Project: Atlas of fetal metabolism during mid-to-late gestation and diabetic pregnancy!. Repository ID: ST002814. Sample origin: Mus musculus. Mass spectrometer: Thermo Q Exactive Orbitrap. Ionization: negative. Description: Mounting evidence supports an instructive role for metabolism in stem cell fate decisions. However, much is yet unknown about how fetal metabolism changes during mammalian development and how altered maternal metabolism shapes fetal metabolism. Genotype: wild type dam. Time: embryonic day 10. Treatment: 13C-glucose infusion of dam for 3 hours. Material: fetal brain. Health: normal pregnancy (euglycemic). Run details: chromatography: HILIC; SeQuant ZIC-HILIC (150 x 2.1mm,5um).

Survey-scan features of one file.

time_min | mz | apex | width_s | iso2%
8.56 | 515.054 | 5.1e4 | 16 | -
8.56 | 211.025 | 4.9e4 | 22 | -
8.56 | 146.981 | 4.2e4 | 41 | -
8.56 | 191.011 | 4.0e4 | 29 | -
8.56 | 305.543 | 3.8e4 | 19 | -
8.56 | 382.044 | 3.7e4 | 19 | -
8.56 | 534.064 | 3.5e4 | 16 | -
8.56 | 265.986 | 3.4e4 | 22 | -
8.56 | 229.082 | 3.4e4 | 26 | -
8.56 | 385.062 | 3.3e4 | 16 | -
8.56 | 147.024 | 3.2e4 | 16 | -
8.56 | 247.984 | 3.1e4 | 19 | -
8.56 | 184.893 | 2.9e4 | 129 | -
8.56 | 533.064 | 2.7e4 | 16 | -
8.56 | 400.055 | 2.6e4 | 13 | -
8.56 | 367.051 | 2.5e4 | 13 | -
8.56 | 247.975 | 2.3e4 | 13 | -
8.56 | 430.034 | 2.3e4 | 16 | -
8.56 | 217.035 | 2.1e4 | 41 | -
8.56 | 114.957 | 1.6e4 | 495 | -
8.56 | 127.014 | 1.2e4 | 22 | -
8.61 | 273.038 | 1.4e5 | 26 | -
8.61 | 613.138 | 1.1e5 | 19 | -
8.61 | 628.056 | 1.1e5 | 22 | 22
8.61 | 258.038 | 9.5e4 | 19 | -
8.61 | 73.028 | 7.0e4 | 42 | -
8.61 | 115.049 | 6.6e4 | 26 | -
8.61 | 177.031 | 6.5e4 | 22 | -
8.61 | 304.038 | 6.0e4 | 19 | -
8.61 | 839.091 | 5.9e4 | 16 | -
8.61 | 191.048 | 5.1e4 | 22 | -
8.61 | 637.057 | 4.9e4 | 13 | -
8.61 | 429.032 | 4.6e4 | 22 | -
8.61 | 210.062 | 4.3e4 | 16 | -
8.61 | 272.003 | 4.3e4 | 19 | -
8.61 | 181.044 | 3.4e4 | 22 | -
8.61 | 431.038 | 3.4e4 | 19 | -
8.61 | 305.041 | 2.9e4 | 16 | -
8.61 | 191.091 | 2.7e4 | 29 | -
8.61 | 448.003 | 2.4e4 | 19 | -
8.61 | 147.077 | 2.4e4 | 29 | -
8.61 | 616.148 | 2.4e4 | 13 | -
8.61 | 209.062 | 2.1e4 | 19 | -
8.61 | 194.905 | 1.8e4 | 36 | -
8.61 | 250.008 | 1.8e4 | 19 | -
8.61 | 271.990 | 1.8e4 | 16 | -
8.61 | 631.064 | 1.7e4 | 13 | -
8.61 | 345.010 | 1.6e4 | 13 | -
8.61 | 172.969 | 1.2e4 | 42 | -
8.67 | 163.024 | 1.4e5 | 22 | -
8.67 | 149.035 | 1.4e5 | 19 | -
8.67 | 147.020 | 1.3e5 | 19 | -
8.67 | 193.027 | 5.6e4 | 29 | -
8.67 | 253.050 | 4.7e4 | 29 | -
8.67 | 171.040 | 4.3e4 | 22 | -
8.67 | 191.045 | 4.3e4 | 16 | -
8.67 | 260.993 | 4.1e4 | 19 | -
8.67 | 120.028 | 3.4e4 | 19 | -
8.67 | 248.041 | 3.2e4 | 35 | -
8.67 | 156.942 | 3.0e4 | 45 | -
8.67 | 275.045 | 2.9e4 | 13 | -
8.67 | 189.050 | 2.4e4 | 16 | -
8.67 | 129.034 | 2.3e4 | 35 | -
8.67 | 251.003 | 2.1e4 | 16 | -
8.67 | 328.980 | 2.1e4 | 13 | -
8.67 | 131.025 | 1.9e4 | 13 | -
8.67 | 460.972 | 1.8e4 | 19 | -
8.67 | 466.000 | 1.5e4 | 19 | -
8.67 | 88.003 | 1.1e4 | 26 | -
8.72 | 243.027 | 1.5e5 | 22 | -
8.72 | 373.028 | 9.2e4 | 16 | -
8.72 | 182.988 | 8.9e4 | 41 | -
8.72 | 113.023 | 4.8e4 | 51 | -
8.72 | 157.013 | 3.6e4 | 42 | -
8.72 | 202.071 | 2.3e4 | 32 | -
8.72 | 206.046 | 2.0e4 | 42 | -
8.72 | 258.920 | 1.9e4 | 35 | -
8.72 | 140.964 | 1.8e4 | 23 | -
8.72 | 115.030 | 1.8e4 | 13 | -
8.72 | 241.217 | 1.5e4 | 476 | -
8.77 | 351.047 | 1.5e5 | 16 | -
8.77 | 398.129 | 1.3e5 | 23 | -
8.77 | 103.029 | 8.4e4 | 13 | -
8.77 | 233.077 | 7.4e4 | 23 | -
8.77 | 492.066 | 5.8e4 | 16 | -
8.77 | 120.019 | 5.6e4 | 23 | -
8.77 | 172.024 | 5.2e4 | 46 | -
8.77 | 140.015 | 2.3e4 | 30 | -
8.77 | 195.029 | 2.2e4 | 29 | -
8.77 | 354.020 | 2.0e4 | 13 | -
8.77 | 230.985 | 1.3e4 | 26 | -
8.83 | 177.039 | 8.7e4 | 29 | -
8.83 | 182.938 | 8.6e4 | 16 | -
8.83 | 139.993 | 7.9e4 | 16 | -
8.83 | 160.024 | 7.5e4 | 26 | -
8.83 | 195.968 | 6.4e4 | 23 | -
8.83 | 140.054 | 6.2e4 | 16 | -
8.83 | 239.034 | 5.8e4 | 20 | -
8.83 | 145.059 | 5.3e4 | 16 | -
8.83 | 219.977 | 4.6e4 | 33 | -
8.83 | 323.077 | 4.4e4 | 20 | -
8.83 | 539.148 | 4.0e4 | 13 | -
8.83 | 350.049 | 3.9e4 | 16 | -
8.83 | 295.081 | 3.7e4 | 16 | -
8.83 | 123.019 | 3.6e4 | 26 | -
8.83 | 208.024 | 2.9e4 | 26 | -
8.83 | 399.939 | 2.8e4 | 13 | -
8.83 | 241.959 | 2.7e4 | 16 | -
8.83 | 321.962 | 2.5e4 | 20 | -
8.83 | 167.996 | 2.4e4 | 20 | -
8.83 | 140.018 | 2.1e4 | 13 | -
8.83 | 380.989 | 2.0e4 | 16 | -
8.83 | 341.038 | 2.0e4 | 36 | -
8.83 | 447.095 | 1.9e4 | 13 | -
8.83 | 239.970 | 1.7e4 | 13 | -
8.83 | 503.998 | 1.4e4 | 16 | -
8.88 | 103.030 | 1.7e5 | 13 | -
8.88 | 172.957 | 1.4e5 | 26 | -
8.88 | 351.099 | 1.4e5 | 20 | -
8.88 | 295.966 | 1.1e5 | 20 | -
8.88 | 340.997 | 1.0e5 | 16 | -
8.88 | 422.049 | 9.9e4 | 13 | -
8.88 | 318.978 | 8.8e4 | 20 | -
8.88 | 149.026 | 8.6e4 | 20 | -
8.88 | 180.003 | 8.6e4 | 20 | -
8.88 | 223.993 | 7.8e4 | 23 | -
8.88 | 347.039 | 7.8e4 | 20 | -
8.88 | 201.985 | 7.7e4 | 23 | -
8.88 | 179.991 | 6.3e4 | 23 | -
8.88 | 260.088 | 5.9e4 | 23 | -
8.88 | 466.014 | 5.1e4 | 13 | -
8.88 | 324.994 | 4.7e4 | 16 | -
8.88 | 167.009 | 4.7e4 | 30 | -
8.88 | 308.015 | 4.5e4 | 13 | -
8.88 | 313.976 | 3.7e4 | 16 | -
8.88 | 348.042 | 3.4e4 | 20 | -
8.88 | 141.008 | 3.0e4 | 20 | -
8.88 | 235.961 | 2.9e4 | 16 | -
8.88 | 349.046 | 2.6e4 | 13 | -
8.88 | 263.941 | 2.5e4 | 13 | -
8.88 | 219.984 | 2.3e4 | 16 | -
8.88 | 318.986 | 2.3e4 | 16 | -
8.88 | 267.958 | 2.3e4 | 16 | -
8.88 | 346.976 | 2.2e4 | 13 | -
8.88 | 391.954 | 2.1e4 | 13 | -
8.88 | 396.955 | 2.1e4 | 13 | -
8.88 | 177.966 | 1.9e4 | 16 | -
8.88 | 201.051 | 1.8e4 | 13 | -
8.88 | 100.039 | 1.7e4 | 20 | -
8.88 | 147.039 | 1.7e4 | 13 | -
8.88 | 188.991 | 1.5e4 | 13 | -
8.94 | 219.061 | 8.9e4 | 20 | -
8.94 | 145.031 | 8.2e4 | 16 | -
8.94 | 140.027 | 8.0e4 | 13 | -
8.94 | 144.993 | 7.0e4 | 10 | -
8.94 | 139.966 | 6.8e4 | 23 | -
8.94 | 139.991 | 6.4e4 | 17 | -
8.94 | 266.088 | 5.6e4 | 23 | -
8.94 | 140.005 | 5.0e4 | 23 | -
8.94 | 274.140 | 4.0e4 | 20 | -
8.94 | 104.033 | 3.9e4 | 16 | -
8.94 | 184.986 | 3.1e4 | 33 | -
8.94 | 334.077 | 3.0e4 | 20 | -
8.94 | 154.946 | 1.5e4 | 20 | -
8.99 | 361.006 | 1.5e5 | 13 | -
8.99 | 400.989 | 1.0e5 | 13 | -
8.99 | 182.008 | 9.6e4 | 42 | -
8.99 | 138.018 | 8.2e4 | 42 | -
8.99 | 194.996 | 7.8e4 | 26 | -
8.99 | 342.056 | 6.3e4 | 13 | -
8.99 | 379.007 | 5.2e4 | 13 | -
8.99 | 209.019 | 4.8e4 | 20 | -
8.99 | 360.010 | 4.0e4 | 17 | -
8.99 | 201.037 | 3.7e4 | 17 | -
8.99 | 221.059 | 3.1e4 | 13 | -
8.99 | 138.990 | 2.8e4 | 13 | -
8.99 | 196.024 | 1.7e4 | 26 | -
8.99 | 622.068 | 1.3e4 | 16 | -
9.05 | 357.947 | 1.4e5 | 17 | -
9.05 | 234.913 | 9.6e4 | 13 | -
9.05 | 297.955 | 8.8e4 | 17 | -
9.05 | 330.901 | 7.6e4 | 10 | -
9.05 | 355.010 | 7.4e4 | 13 | -
9.05 | 312.890 | 5.9e4 | 13 | -
9.05 | 379.929 | 4.3e4 | 16 | -
9.05 | 420.021 | 4.1e4 | 13 | -
9.05 | 367.104 | 4.1e4 | 13 | -
9.05 | 364.065 | 4.0e4 | 20 | -
9.05 | 213.014 | 3.3e4 | 20 | -
9.05 | 175.945 | 3.1e4 | 57 | -
9.05 | 336.070 | 3.1e4 | 26 | -
9.05 | 263.038 | 3.0e4 | 13 | -
9.05 | 252.038 | 3.0e4 | 33 | -
9.05 | 259.958 | 2.6e4 | 13 | -
9.05 | 222.061 | 2.1e4 | 17 | -
9.05 | 275.943 | 2.1e4 | 16 | -
9.10 | 259.022 | 1.6e5 | 26 | 11
9.10 | 220.883 | 1.5e5 | 20 | -
9.10 | 122.906 | 1.3e5 | 23 | -
9.10 | 314.880 | 1.3e5 | 33 | -
